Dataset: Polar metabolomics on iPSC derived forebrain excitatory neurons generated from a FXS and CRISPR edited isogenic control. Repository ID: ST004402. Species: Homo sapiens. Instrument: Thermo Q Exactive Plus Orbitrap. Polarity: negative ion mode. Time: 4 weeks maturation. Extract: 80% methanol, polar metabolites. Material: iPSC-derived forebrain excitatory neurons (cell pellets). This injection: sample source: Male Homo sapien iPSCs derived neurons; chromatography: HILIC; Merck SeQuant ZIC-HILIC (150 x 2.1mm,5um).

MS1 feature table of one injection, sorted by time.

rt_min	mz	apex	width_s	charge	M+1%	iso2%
2.00	168.989	1.7e5	7	-	-	-
2.00	257.212	1.5e5	10	-	-	-
2.00	295.228	1.4e5	12	-	-	-
2.00	778.575	1.2e5	10	-	-	-
2.00	305.249	1.2e5	16	-	-	-
2.00	268.069	1.0e5	10	-	-	-
2.00	845.575	9.1e4	7	-	-	-
2.00	255.366	8.5e4	10	-	-	-
2.00	241.574	8.3e4	3	-	-	-
2.00	251.165	8.2e4	9	-	-	-
2.00	251.202	8.1e4	7	-	-	-
2.00	285.243	8.0e4	9	-	-	-
2.00	313.079	7.8e4	13	-	-	-
2.00	341.234	7.7e4	11	-	-	-
2.00	280.236	6.5e4	13	-	-	-
2.00	688.492	6.0e4	14	-	-	-
2.00	301.129	5.4e4	6	-	-	-
2.00	271.191	5.4e4	11	-	-	-
2.00	315.137	5.2e4	10	-	-	-
2.00	353.234	5.0e4	9	-	-	-
2.00	311.259	4.8e4	10	-	-	-
2.00	449.151	4.4e4	6	-	-	-
2.00	399.239	4.3e4	9	-	-	-
2.00	357.149	4.2e4	4	-	-	-
2.00	305.189	1.5e5	10	-	-	-
2.00	556.305	1.5e5	8	-	-	-
2.00	241.144	1.3e5	23	-	-	-
2.00	233.155	1.2e5	10	-	-	-
2.00	311.223	1.1e5	13	-	-	-
2.00	239.129	1.1e5	13	-	-	-
2.00	243.116	1.1e5	9	-	-	-
2.00	283.229	1.0e5	11	-	-	-
2.00	250.158	8.5e4	7	-	-	-
2.00	697.481	7.5e4	13	-	-	-
2.00	325.165	6.7e4	13	-	-	-
2.00	669.450	6.5e4	7	-	-	-
2.00	291.160	6.2e4	10	-	-	-
2.00	247.170	5.7e4	7	-	-	-
2.00	325.239	5.7e4	9	-	-	-
2.00	619.434	5.6e4	21	-	-	-
